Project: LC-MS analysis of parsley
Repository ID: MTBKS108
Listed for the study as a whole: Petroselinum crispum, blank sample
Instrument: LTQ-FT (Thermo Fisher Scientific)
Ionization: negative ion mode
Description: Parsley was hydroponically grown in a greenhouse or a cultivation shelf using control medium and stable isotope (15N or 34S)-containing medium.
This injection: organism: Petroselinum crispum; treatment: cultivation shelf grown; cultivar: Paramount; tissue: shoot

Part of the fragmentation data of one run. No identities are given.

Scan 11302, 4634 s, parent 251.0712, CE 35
≤ 4 % | 215.014
4–15 % | 96.902,160.869,179.191,206.191,207.964,209.171,221.235,223.919,230.796
15–50 % | 207.172,222.036,223.093
> 50 % | 233.259

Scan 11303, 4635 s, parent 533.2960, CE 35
≤ 4 % | 153.016,503.714
4–15 % | 171.077,254.159,487.212,489.862,498.736,502.840,517.347
15–50 % | 251.309,252.290,449.251,488.487
> 50 % | 489.134

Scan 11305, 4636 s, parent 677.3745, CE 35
≤ 4 % | 287.205,613.353,633.196
4–15 % | 235.064,305.223
15–50 % | 415.245
> 50 % | 397.301

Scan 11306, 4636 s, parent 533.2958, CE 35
≤ 4 % | 365.359,368.858,471.402
4–15 % | 152.965,253.924,255.170,487.188
15–50 % | 251.264,252.213,253.174,449.278,488.557,517.352
> 50 % | 489.299

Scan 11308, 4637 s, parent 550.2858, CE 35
4–15 % | 219.771,289.055,431.220
15–50 % | 201.796,210.229,388.470,436.471,456.286,487.425,505.242,532.461
> 50 % | 454.258,490.295,514.090

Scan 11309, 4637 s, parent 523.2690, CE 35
4–15 % | 389.126
15–50 % | 179.021,269.250,294.937,333.194,340.977,365.066,405.433,449.389,464.502,477.387,479.360
> 50 % | 500.780,505.334

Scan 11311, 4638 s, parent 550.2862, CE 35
15–50 % | 269.113,272.306,310.871,313.293,449.412,490.282,506.327,533.206
> 50 % | 404.441,430.206,454.385,512.192,514.225,532.524

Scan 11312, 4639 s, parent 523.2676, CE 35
4–15 % | 224.780,351.258,403.472,476.773,485.238
15–50 % | 411.091,455.481
> 50 % | 479.219,505.130

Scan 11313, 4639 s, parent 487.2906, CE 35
4–15 % | 253.146
> 50 % | 251.173

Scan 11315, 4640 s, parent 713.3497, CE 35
4–15 % | 433.128,459.470,505.357,537.320,579.709,667.002,667.602,695.291
15–50 % | 415.211,551.209,668.989,677.368,698.524
> 50 % | 397.325

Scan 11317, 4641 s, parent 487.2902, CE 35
≤ 4 % | 234.941
4–15 % | 253.148
> 50 % | 251.210

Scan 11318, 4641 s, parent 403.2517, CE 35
≤ 4 % | 199.213,289.327,305.077,367.055,397.161
4–15 % | 330.241,341.362,359.412,384.857,387.708
> 50 % | 339.353,357.212

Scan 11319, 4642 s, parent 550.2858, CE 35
4–15 % | 253.048,534.174
15–50 % | 201.119,221.163,222.941,424.509,428.081,455.144,491.368,492.716,505.049,507.488
> 50 % | 493.573,533.141

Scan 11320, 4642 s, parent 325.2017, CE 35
≤ 4 % | 153.132,183.060,281.255
> 50 % | 307.235

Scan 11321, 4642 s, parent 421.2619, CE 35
4–15 % | 184.979,227.120,251.212,321.375,353.053,359.414,361.134,385.187
15–50 % | 351.201,403.250
> 50 % | 325.266,339.390,357.366,374.925

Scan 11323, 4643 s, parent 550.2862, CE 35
15–50 % | 325.214,413.820,504.262,523.958
> 50 % | 266.163,273.178,290.137,293.163,432.664,507.377,515.415,527.334,531.135,533.467

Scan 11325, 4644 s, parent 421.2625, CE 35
≤ 4 % | 153.073,389.212
4–15 % | 217.151,273.187,281.129,325.299,341.361,347.097,367.198
15–50 % | 339.394,375.083,377.177,403.278
> 50 % | 357.364

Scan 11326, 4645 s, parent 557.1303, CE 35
≤ 4 % | 259.159,344.029,349.340,405.074,481.182,497.235,510.432,511.509,521.580
4–15 % | 320.340,395.246,479.267,512.449
> 50 % | 513.292

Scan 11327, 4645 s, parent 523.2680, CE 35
4–15 % | 371.136,457.715,504.294
15–50 % | 268.230,330.197,395.426,450.256,476.347,486.127,488.348,505.877,506.672
> 50 % | 478.314,479.771

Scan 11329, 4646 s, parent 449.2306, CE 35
≤ 4 % | 162.164,340.064,350.992,377.374,389.470
4–15 % | 171.013,312.696,364.833,403.307,404.894,413.117,433.437
15–50 % | 431.200
> 50 % | 153.019

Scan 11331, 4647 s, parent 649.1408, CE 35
4–15 % | 328.286,437.843,449.006,465.469,501.346,549.883,595.577,603.471,604.652
15–50 % | 503.583,605.583,631.601,632.498
> 50 % | 606.362

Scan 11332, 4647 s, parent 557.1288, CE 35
≤ 4 % | 190.058,256.002,304.869,325.311,494.328,511.404,519.250,527.656,540.044
4–15 % | 470.964,485.269,510.724,521.143
> 50 % | 513.211

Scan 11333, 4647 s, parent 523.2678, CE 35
4–15 % | 177.884,305.098,341.875,348.271,488.317
15–50 % | 254.227,302.148,326.333,478.205,480.364,486.292,499.167
> 50 % | 505.211,506.095

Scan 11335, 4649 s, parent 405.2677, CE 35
≤ 4 % | 343.038,361.109
4–15 % | 386.864
15–50 % | 341.363
> 50 % | 359.231

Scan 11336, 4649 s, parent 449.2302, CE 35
≤ 4 % | 361.327,364.872,385.374,413.285,419.394
4–15 % | 161.913,171.043,247.150,387.376,403.263,404.277,431.700
15–50 % | 431.009
> 50 % | 152.886

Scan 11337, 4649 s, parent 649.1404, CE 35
4–15 % | 201.059,322.675,325.334,477.221,522.401,562.458,592.075,602.582,613.308
15–50 % | 603.547,605.775,628.317,632.552
> 50 % | 606.381

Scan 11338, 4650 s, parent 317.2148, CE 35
≤ 4 % | 301.311
> 50 % | 299.355

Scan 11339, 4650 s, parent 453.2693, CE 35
4–15 % | 435.188
> 50 % | 407.437

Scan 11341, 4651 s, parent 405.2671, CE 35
≤ 4 % | 389.359
4–15 % | 386.780,387.426
15–50 % | 341.384
> 50 % | 359.257

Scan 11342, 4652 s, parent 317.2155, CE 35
≤ 4 % | 301.222
> 50 % | 299.244

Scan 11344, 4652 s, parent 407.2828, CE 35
4–15 % | 329.361,343.213
15–50 % | 361.270
> 50 % | 389.371

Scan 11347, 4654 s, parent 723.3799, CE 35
≤ 4 % | 295.200,579.592,584.278,678.890
4–15 % | 397.252,705.281,714.115
> 50 % | 677.293

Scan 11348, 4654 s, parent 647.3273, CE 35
≤ 4 % | 251.270,341.321,433.428,463.006,563.143,605.209,625.445,627.538
4–15 % | 305.926,317.174,515.871,628.712,629.489
> 50 % | 601.246

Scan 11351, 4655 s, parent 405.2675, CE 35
≤ 4 % | 329.337,363.257
4–15 % | 310.992
15–50 % | 343.378,361.059
> 50 % | 389.317

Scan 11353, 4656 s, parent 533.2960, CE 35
≤ 4 % | 235.105
4–15 % | 253.137
> 50 % | 251.271,487.099

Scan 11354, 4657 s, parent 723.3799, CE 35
≤ 4 % | 392.405,401.176,423.946,443.309,490.466,629.870,643.624,685.893
4–15 % | 295.275,565.067,565.722,583.590,705.079
> 50 % | 677.154

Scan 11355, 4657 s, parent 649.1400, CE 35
≤ 4 % | 373.253,537.275,569.571,612.331,632.097
4–15 % | 505.373,518.951,601.651,630.357,631.454
15–50 % | 602.382
> 50 % | 605.272

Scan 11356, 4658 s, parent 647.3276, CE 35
≤ 4 % | 217.030,272.259,353.311,381.019
4–15 % | 563.339,587.324,605.110,628.981
> 50 % | 601.367

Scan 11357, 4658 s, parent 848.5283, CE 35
≤ 4 % | 518.457,684.566,735.692,812.336,829.425
4–15 % | 654.243,665.466,679.830,803.601,805.712
> 50 % | 788.515,802.432

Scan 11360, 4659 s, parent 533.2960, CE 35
≤ 4 % | 497.309,498.256,515.268
4–15 % | 253.163
> 50 % | 251.218,487.146

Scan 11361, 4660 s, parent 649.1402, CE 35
≤ 4 % | 393.380,447.372,562.281,613.485,627.741
4–15 % | 341.353,398.182,481.333,503.421,603.303,617.863,631.205
15–50 % | 602.216
> 50 % | 605.207

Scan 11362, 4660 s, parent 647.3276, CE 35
≤ 4 % | 501.942,559.130,564.905,585.477,604.544,616.495,630.908
4–15 % | 418.293,460.039,518.148,538.193,630.295
> 50 % | 602.240

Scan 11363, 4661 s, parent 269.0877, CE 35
≤ 4 % | 197.114,209.744,241.157
4–15 % | 140.979,149.195,150.996,182.977,201.056,207.170,227.261
15–50 % | 225.071,251.206,254.033
> 50 % | 223.125

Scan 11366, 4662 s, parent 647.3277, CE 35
≤ 4 % | 378.230,568.472
4–15 % | 325.270,419.056,447.316,449.494,454.525,506.350,509.417,546.742,549.460,601.498,612.814
> 50 % | 602.357

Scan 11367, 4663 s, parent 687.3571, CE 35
15–50 % | 427.401,485.738,522.738,563.431,591.351,611.168,643.683,651.671,664.445,667.282,669.275
> 50 % | 451.254,485.129,641.360

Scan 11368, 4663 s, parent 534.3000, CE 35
4–15 % | 244.283,253.917,284.976,438.891,442.353,490.048,498.237,506.727,515.341,517.358
15–50 % | 251.295,252.277,516.574
> 50 % | 488.134

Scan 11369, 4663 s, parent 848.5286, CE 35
≤ 4 % | 744.551,800.693,804.576,818.802
4–15 % | 306.018,310.986,537.586,656.753,679.347,826.465,830.270,831.696
15–50 % | 802.462
> 50 % | 788.455

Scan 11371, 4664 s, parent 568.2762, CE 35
≤ 4 % | 160.027,177.220,178.887,279.748,293.299,497.506,499.728
4–15 % | 439.270,522.379,525.073,532.346,549.334,550.078
> 50 % | 505.422

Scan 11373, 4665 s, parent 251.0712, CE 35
4–15 % | 141.027,192.977,209.267,214.902
15–50 % | 144.960,148.855,162.899,195.138,213.187,223.992,233.163
> 50 % | 207.087,208.082,222.995

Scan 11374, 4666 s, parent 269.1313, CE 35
≤ 4 % | 197.108,224.263,241.135,241.906
4–15 % | 98.993,149.009,183.114,207.140,227.159,250.618,251.241
15–50 % | 225.163,254.122
> 50 % | 223.109

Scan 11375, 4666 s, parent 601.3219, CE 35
4–15 % | 255.253,319.111,343.161,377.413,437.363,463.416,493.140,556.987,564.977,569.390
15–50 % | 277.219,323.193,583.274
> 50 % | 341.227

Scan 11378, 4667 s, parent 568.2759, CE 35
≤ 4 % | 305.884,419.400,521.701,541.236
4–15 % | 272.103,299.238,508.991,524.425,530.134,534.575,549.962,550.736
> 50 % | 505.445

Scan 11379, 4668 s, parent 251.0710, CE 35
4–15 % | 137.058,142.948,153.112,165.828,195.244,196.214,220.176,222.222
15–50 % | 178.996
> 50 % | 193.802,207.173,208.198,223.103,233.152

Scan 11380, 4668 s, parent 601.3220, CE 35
≤ 4 % | 293.230,493.343,536.671,583.438
4–15 % | 290.972,449.426,511.202,529.647,555.207,557.489,565.387
15–50 % | 277.339,323.026
> 50 % | 341.153

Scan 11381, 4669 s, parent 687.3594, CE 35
15–50 % | 272.257,307.264,530.229,567.749,631.776,637.792,641.168,643.379,649.186,665.442,668.563,669.543
> 50 % | 451.393,485.161

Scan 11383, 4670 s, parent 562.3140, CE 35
≤ 4 % | 431.434,516.366
15–50 % | 269.209
> 50 % | 502.339

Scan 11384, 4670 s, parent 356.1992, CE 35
4–15 % | 213.117,215.114,229.118,241.256,271.157,281.153
15–50 % | 188.081,189.041,205.022,328.271,337.200,341.222
> 50 % | 214.073,338.270

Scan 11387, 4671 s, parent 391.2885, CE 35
≤ 4 % | 288.895,333.151,337.157,346.960,355.346,375.768
4–15 % | 327.373,373.261
> 50 % | 345.291

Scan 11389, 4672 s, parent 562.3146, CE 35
4–15 % | 269.043
> 50 % | 502.414

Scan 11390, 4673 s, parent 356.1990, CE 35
4–15 % | 135.047,135.996,213.150,219.155,220.153,281.243,337.244
15–50 % | 188.090,189.102,205.187,271.235,341.325
> 50 % | 214.181,338.366
